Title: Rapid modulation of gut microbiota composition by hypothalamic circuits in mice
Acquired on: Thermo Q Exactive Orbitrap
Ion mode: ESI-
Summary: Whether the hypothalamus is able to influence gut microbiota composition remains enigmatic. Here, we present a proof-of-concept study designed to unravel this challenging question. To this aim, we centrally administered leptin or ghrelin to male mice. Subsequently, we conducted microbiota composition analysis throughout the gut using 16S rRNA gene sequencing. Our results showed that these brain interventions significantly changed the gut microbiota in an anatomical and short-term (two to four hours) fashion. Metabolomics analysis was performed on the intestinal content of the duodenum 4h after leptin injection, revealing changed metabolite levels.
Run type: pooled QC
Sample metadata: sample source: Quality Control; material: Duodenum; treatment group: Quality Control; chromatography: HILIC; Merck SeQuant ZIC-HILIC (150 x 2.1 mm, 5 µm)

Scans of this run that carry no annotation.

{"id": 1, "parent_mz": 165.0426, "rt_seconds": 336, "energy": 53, "masses": [51.2164, 52.6331, 59.6337, 61.4245, 69.0517, 91.9915, 109.2834, 150.0197], "heights": [54, 59, 73, 73, 69, 100, 69, 70]}

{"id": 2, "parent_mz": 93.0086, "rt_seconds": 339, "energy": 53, "masses": [51.0152, 57.3434, 65.0150, 89.3881, 93.0107], "heights": [27, 29, 47, 33, 100]}

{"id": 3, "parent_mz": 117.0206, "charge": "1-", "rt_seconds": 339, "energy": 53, "masses": [73.0297, 81.0248, 91.9891, 96.9528], "heights": [100, 13, 18, 12]}

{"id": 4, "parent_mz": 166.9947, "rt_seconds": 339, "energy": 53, "masses": [53.9834, 60.0692, 63.9470, 68.9960, 91.9923], "heights": [30, 33, 32, 100, 75]}

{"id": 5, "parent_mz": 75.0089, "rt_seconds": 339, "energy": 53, "masses": [62.2087, 63.5252, 68.3527, 75.0091], "heights": [38, 35, 36, 100]}

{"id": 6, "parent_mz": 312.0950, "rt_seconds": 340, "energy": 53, "masses": [79.5298, 82.8364, 91.9879, 91.9938, 97.1441, 99.3276, 116.7849, 149.2722, 164.2050], "heights": [36, 43, 83, 100, 36, 42, 53, 44, 44]}

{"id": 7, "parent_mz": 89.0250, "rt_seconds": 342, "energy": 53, "masses": [54.2733, 55.8750, 58.0024, 89.0251], "heights": [3, 3, 3, 100]}

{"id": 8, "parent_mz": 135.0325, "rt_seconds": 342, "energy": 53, "masses": [52.9290, 65.0147, 91.9908, 92.0263, 135.0329], "heights": [16, 32, 21, 100, 48]}

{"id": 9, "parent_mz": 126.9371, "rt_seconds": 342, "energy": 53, "masses": [70.8901, 82.0631, 82.9467, 91.9899], "heights": [31, 35, 100, 39]}

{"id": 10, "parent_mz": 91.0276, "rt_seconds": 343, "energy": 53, "masses": [50.6776, 56.0957, 58.9737, 69.8476, 70.2918, 79.2980, 82.5741, 86.2943], "heights": [88, 97, 89, 97, 100, 93, 89, 90]}

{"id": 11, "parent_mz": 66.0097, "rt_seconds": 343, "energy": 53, "masses": [56.9610, 61.2087, 66.0098], "heights": [3, 3, 100]}

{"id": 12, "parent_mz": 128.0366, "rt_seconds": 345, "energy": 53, "masses": [52.2997, 56.8625, 62.0835, 77.2808, 91.9905, 95.1465, 97.1649, 126.4853, 128.0364], "heights": [14, 15, 16, 15, 31, 15, 15, 16, 100]}

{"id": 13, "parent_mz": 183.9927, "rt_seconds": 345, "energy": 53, "masses": [61.9204, 68.9958, 69.9992, 82.0492, 113.9902, 116.8769, 165.9856], "heights": [7, 100, 48, 7, 23, 10, 9]}

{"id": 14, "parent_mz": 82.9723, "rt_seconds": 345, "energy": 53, "masses": [58.5346, 60.5208], "heights": [97, 100]}

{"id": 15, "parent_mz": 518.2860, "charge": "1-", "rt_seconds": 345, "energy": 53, "masses": [79.9578, 81.9536, 81.9618, 82.9616, 83.9581, 91.9930, 106.0849, 243.8978, 246.8930, 402.1214, 518.2878], "heights": [26, 70, 11, 8, 9, 9, 7, 8, 7, 8, 100]}

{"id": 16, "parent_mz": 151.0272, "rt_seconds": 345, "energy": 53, "masses": [67.8935, 68.9994, 91.9917, 151.0280], "heights": [63, 62, 84, 100]}

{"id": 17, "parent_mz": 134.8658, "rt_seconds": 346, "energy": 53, "masses": [65.0146, 70.0577, 89.0248, 91.9898, 92.0261, 105.9317, 134.8671], "heights": [43, 25, 36, 100, 95, 31, 92]}

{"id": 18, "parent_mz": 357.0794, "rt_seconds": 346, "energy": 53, "masses": [51.6764, 53.5933, 57.1262, 60.7363, 67.2845, 76.9392, 80.9656, 99.5948, 105.0101], "heights": [67, 67, 76, 84, 69, 83, 100, 88, 85]}

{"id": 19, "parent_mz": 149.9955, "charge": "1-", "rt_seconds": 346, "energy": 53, "masses": [57.6741, 79.4889, 86.0013, 91.9898, 107.7822, 119.9119], "heights": [25, 25, 26, 100, 33, 26]}

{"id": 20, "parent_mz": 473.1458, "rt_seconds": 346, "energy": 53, "masses": [52.0784, 74.9978, 93.9415, 222.9600, 227.9265, 301.9603, 330.7171, 418.9085], "heights": [71, 64, 80, 83, 77, 84, 100, 100]}

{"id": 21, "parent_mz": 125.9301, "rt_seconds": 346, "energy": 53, "masses": [84.8176, 91.9902, 98.3126], "heights": [79, 100, 69]}

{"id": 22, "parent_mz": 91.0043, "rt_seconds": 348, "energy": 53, "masses": [51.8386, 58.2458, 75.5384, 87.0056], "heights": [93, 81, 89, 100]}

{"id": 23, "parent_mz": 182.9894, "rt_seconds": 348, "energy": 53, "masses": [68.9959, 112.9871], "heights": [100, 25]}

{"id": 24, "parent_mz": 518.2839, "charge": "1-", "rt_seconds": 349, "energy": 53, "masses": [79.9577, 81.9537, 82.9616, 83.9582, 129.9487, 362.9699, 518.2880], "heights": [16, 100, 19, 8, 9, 9, 87]}

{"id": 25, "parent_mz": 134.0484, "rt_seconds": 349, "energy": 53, "masses": [51.8217, 56.5837, 67.3057, 76.5264, 97.8600, 100.6124], "heights": [77, 73, 72, 100, 81, 78]}

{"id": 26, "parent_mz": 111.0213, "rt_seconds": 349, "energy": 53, "masses": [50.4881, 66.0129, 70.1117, 91.9914, 102.3757], "heights": [59, 74, 66, 100, 77]}

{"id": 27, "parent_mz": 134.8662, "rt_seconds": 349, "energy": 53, "masses": [65.0144, 66.0099, 91.9882, 91.9940, 92.0262, 134.8671], "heights": [35, 33, 76, 71, 94, 100]}

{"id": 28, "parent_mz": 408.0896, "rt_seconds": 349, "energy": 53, "masses": [61.9383, 91.9913, 101.8709, 226.0250], "heights": [25, 100, 30, 35]}

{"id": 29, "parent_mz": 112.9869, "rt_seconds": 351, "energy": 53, "masses": [68.9959, 76.5671, 84.6389, 91.9916, 112.9868], "heights": [100, 2, 2, 4, 4]}

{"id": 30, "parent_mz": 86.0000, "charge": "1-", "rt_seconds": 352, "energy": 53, "masses": [57.4381, 60.3564, 60.5839, 69.1819, 78.2109, 86.0001], "heights": [28, 26, 27, 32, 27, 100]}
